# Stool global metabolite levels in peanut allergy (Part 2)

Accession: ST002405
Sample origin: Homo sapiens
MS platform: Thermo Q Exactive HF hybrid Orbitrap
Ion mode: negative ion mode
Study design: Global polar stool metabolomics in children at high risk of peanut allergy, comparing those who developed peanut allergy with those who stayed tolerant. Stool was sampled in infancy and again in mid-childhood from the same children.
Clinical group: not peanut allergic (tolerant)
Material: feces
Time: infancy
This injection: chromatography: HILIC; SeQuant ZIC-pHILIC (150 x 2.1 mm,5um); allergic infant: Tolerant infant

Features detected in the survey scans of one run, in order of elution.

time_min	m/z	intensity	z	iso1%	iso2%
4.18	91.039	4.1e4	-	-	-
4.18	114.935	4.1e4	-	-	-
4.18	100.040	3.9e4	-	-	-
4.20	180.015	2.1e5	-	-	-
4.20	115.076	1.1e5	-	-	-
4.20	245.093	1.1e5	-	-	-
4.20	220.045	9.4e4	-	-	-
4.22	88.039	8.7e4	-	-	-
4.22	125.035	5.5e4	-	-	-
4.22	262.112	4.3e4	-	-	-
4.22	114.055	4.0e4	-	-	-
4.22	178.965	3.8e4	-	-	-
4.24	116.071	1.2e5	-	-	-
4.24	129.055	4.3e4	-	-	-
4.26	167.974	3.9e4	-	-	-
4.28	106.040	1.3e5	-	-	-
4.28	127.050	8.0e4	-	-	-
4.28	91.039	4.2e4	-	-	-
4.28	199.951	4.0e4	-	-	-
4.28	298.995	3.9e4	-	-	-
4.30	215.140	1.9e5	-	-	-
4.30	111.019	6.7e4	-	-	-
4.30	196.043	6.6e4	-	-	-
4.32	161.081	2.2e5	-	-	-
4.32	145.050	7.8e4	-	-	-
4.32	199.018	5.4e4	-	-	-
4.32	191.968	5.1e4	-	-	-
4.32	92.058	4.1e4	-	-	-
4.32	114.055	3.9e4	-	-	-
4.35	315.062	7.8e4	1	22	-
4.35	199.108	5.8e4	-	-	-
4.35	132.048	4.8e4	-	-	-
4.35	115.039	4.5e4	-	-	-
4.35	144.045	4.3e4	-	-	-
4.35	135.092	4.1e4	-	-	-
4.37	321.070	6.7e4	-	-	-
4.37	98.024	5.6e4	-	-	-
4.37	129.055	5.3e4	-	-	-
4.37	141.019	4.6e4	-	-	-
4.37	121.053	4.6e4	-	-	-
4.37	192.050	3.9e4	-	-	-
4.40	136.048	6.2e4	-	-	-
4.44	246.098	8.3e4	-	-	-
4.44	164.899	8.2e4	-	-	-
4.44	191.057	4.3e4	-	-	-
4.46	122.032	2.1e5	-	-	-
4.46	162.902	1.8e5	-	-	-
4.46	136.048	4.9e4	-	-	-
4.49	121.004	5.9e4	-	-	-
4.49	91.039	4.1e4	-	-	-
4.51	116.071	1.1e5	-	-	-
4.51	90.063	4.3e4	-	-	-
4.54	138.019	1.5e5	-	-	-
4.54	236.092	5.8e4	-	-	-
4.54	257.057	5.4e4	-	-	-
4.54	199.170	4.2e4	-	-	-
4.56	173.045	2.3e5	-	-	-
4.56	150.001	7.6e4	-	-	-
4.56	75.008	4.2e4	-	-	-
4.58	227.140	2.3e5	-	-	-
4.58	146.024	5.7e4	-	-	-
4.58	163.061	4.4e4	-	-	-
4.58	171.066	4.1e4	-	-	-
4.60	147.066	1.4e5	-	-	-
4.60	130.087	1.1e5	-	-	-
4.60	175.097	7.9e4	-	-	-
4.60	116.934	6.8e4	-	-	-
4.60	271.626	6.2e4	2	27	-
4.60	137.024	6.1e4	-	-	-
4.60	121.052	5.5e4	-	-	-
4.60	275.067	3.9e4	-	-	-
4.60	133.086	3.8e4	-	-	-
4.62	114.935	1.8e5	-	-	-
4.62	260.098	1.2e5	-	-	-
4.64	111.008	8.7e4	-	-	-
4.64	105.935	5.6e4	-	-	-
4.64	91.039	4.6e4	-	-	-
4.64	267.030	4.5e4	-	-	-
4.64	241.083	3.9e4	-	-	-
4.66	264.107	1.6e5	-	-	-
4.66	123.901	1.0e5	-	-	-
4.66	188.092	8.1e4	-	-	-
4.66	282.005	6.2e4	-	-	-
4.66	203.002	4.6e4	-	-	-
4.66	166.957	4.5e4	-	-	-
4.66	171.102	4.2e4	-	-	-
4.68	98.060	5.1e4	-	-	-
4.68	116.933	4.8e4	-	-	-
4.71	231.587	8.4e4	2	32	-
4.71	111.019	8.2e4	-	-	-
4.71	236.093	6.9e4	-	-	-
4.71	129.055	5.8e4	-	-	-
4.71	613.360	5.4e4	-	-	-
4.71	261.125	3.8e4	-	-	-
4.73	150.001	6.9e4	-	-	-
4.73	92.021	4.9e4	-	-	-
4.73	129.091	4.4e4	-	-	-
4.73	95.979	4.2e4	-	-	-
4.76	152.986	9.6e4	-	-	-
4.76	174.022	9.3e4	-	-	-
4.76	262.027	8.4e4	-	-	-
4.76	123.901	8.2e4	-	-	-
4.76	111.008	7.4e4	-	-	-
4.76	206.049	7.0e4	-	-	-
4.76	188.002	5.8e4	-	-	-
4.76	115.039	5.5e4	-	-	-
4.76	517.229	5.1e4	-	-	-
4.78	113.024	4.6e4	-	-	-
4.78	198.040	4.1e4	-	-	-
4.78	300.351	3.9e4	-	-	-
4.78	304.122	3.8e4	-	-	-
4.80	150.055	2.2e5	-	-	-
4.80	259.950	7.4e4	-	-	-
4.80	133.050	5.2e4	-	-	-
4.80	125.900	4.8e4	-	-	-
4.82	234.080	5.1e4	-	-	-
4.82	251.994	4.4e4	-	-	-
4.82	125.024	4.0e4	-	-	-
4.84	204.981	1.9e5	1	6	-
4.84	130.086	1.2e5	-	-	-
4.84	88.039	8.2e4	-	-	-
4.84	83.013	6.3e4	-	-	-
4.84	92.021	5.9e4	-	-	-
4.84	231.077	5.8e4	-	-	-
4.84	98.024	4.9e4	-	-	-
4.84	293.105	3.9e4	-	-	-
4.87	216.033	1.1e5	-	-	-
4.87	173.081	5.2e4	-	-	-
4.87	95.979	5.1e4	-	-	-
4.87	90.970	4.5e4	-	-	-
4.87	159.065	4.3e4	-	-	-
4.87	95.024	3.8e4	-	-	-
4.89	119.016	1.2e5	-	-	-
4.89	569.138	1.0e5	1	37	-
4.89	113.024	6.9e4	-	-	-
4.89	287.056	6.0e4	-	-	-
4.89	339.051	4.7e4	-	-	-
4.89	262.571	4.6e4	-	-	-
4.89	229.187	4.5e4	-	-	-
4.89	230.843	3.9e4	-	-	-
4.92	338.008	1.7e5	-	-	-
4.92	363.973	7.2e4	-	-	-
4.92	416.864	5.3e4	-	-	-
4.92	73.017	3.9e4	-	-	-
4.94	230.077	1.5e5	-	-	-
4.94	215.027	1.2e5	-	-	-
4.94	181.994	1.1e5	-	-	-
4.94	312.176	7.7e4	2	45	-
4.94	166.050	7.6e4	-	-	-
4.94	229.062	7.5e4	-	-	-
4.94	169.098	5.8e4	-	-	-
4.94	87.008	5.8e4	-	-	-
4.94	152.986	5.3e4	-	-	-
4.94	487.166	4.4e4	-	-	-
4.94	80.964	4.3e4	-	-	-
4.96	150.055	1.7e5	-	-	-
4.96	364.997	1.7e5	1	14	-
4.96	283.264	1.7e5	-	-	-
4.96	173.997	1.6e5	-	-	-
4.96	215.024	1.5e5	-	-	-
4.96	386.079	1.2e5	-	-	-
4.96	243.044	1.1e5	-	-	-
4.96	157.086	8.1e4	-	-	-
4.96	157.050	6.9e4	-	-	-
4.96	294.112	6.2e4	-	-	-
4.96	93.000	5.7e4	-	-	-
4.96	217.089	5.6e4	-	-	-
4.96	202.038	5.5e4	-	-	-
4.96	242.609	5.4e4	-	-	-
4.96	273.077	4.1e4	-	-	-
4.96	328.151	4.0e4	-	-	-
4.96	389.151	3.8e4	-	-	-
4.99	179.038	1.4e5	-	-	-
4.99	195.066	1.2e5	-	-	-
4.99	300.135	1.2e5	-	-	-
4.99	227.129	1.0e5	-	-	-
4.99	363.970	9.6e4	-	-	-
4.99	247.072	8.9e4	-	-	-
4.99	102.055	8.5e4	-	-	-
4.99	181.544	6.8e4	-	-	-
4.99	174.023	5.6e4	-	-	-
4.99	265.119	5.1e4	-	-	-
4.99	157.050	4.9e4	-	-	-
4.99	114.055	4.8e4	-	-	-
4.99	165.040	4.7e4	-	-	-
4.99	279.135	4.7e4	-	-	-
4.99	176.071	4.2e4	-	-	-
4.99	626.300	4.2e4	-	-	-
4.99	73.040	3.9e4	-	-	-
4.99	276.055	3.9e4	-	-	-
5.02	423.275	2.0e5	1	31	-
5.02	235.515	1.3e5	2	26	-
5.02	213.124	1.0e5	-	-	-
5.02	296.617	8.0e4	-	-	-
5.02	143.071	7.6e4	-	-	-
5.02	285.146	7.4e4	-	-	-
5.02	250.072	7.2e4	-	-	-
5.02	115.039	6.9e4	-	-	-
5.02	125.060	5.5e4	-	-	-
5.02	71.013	5.4e4	-	-	-
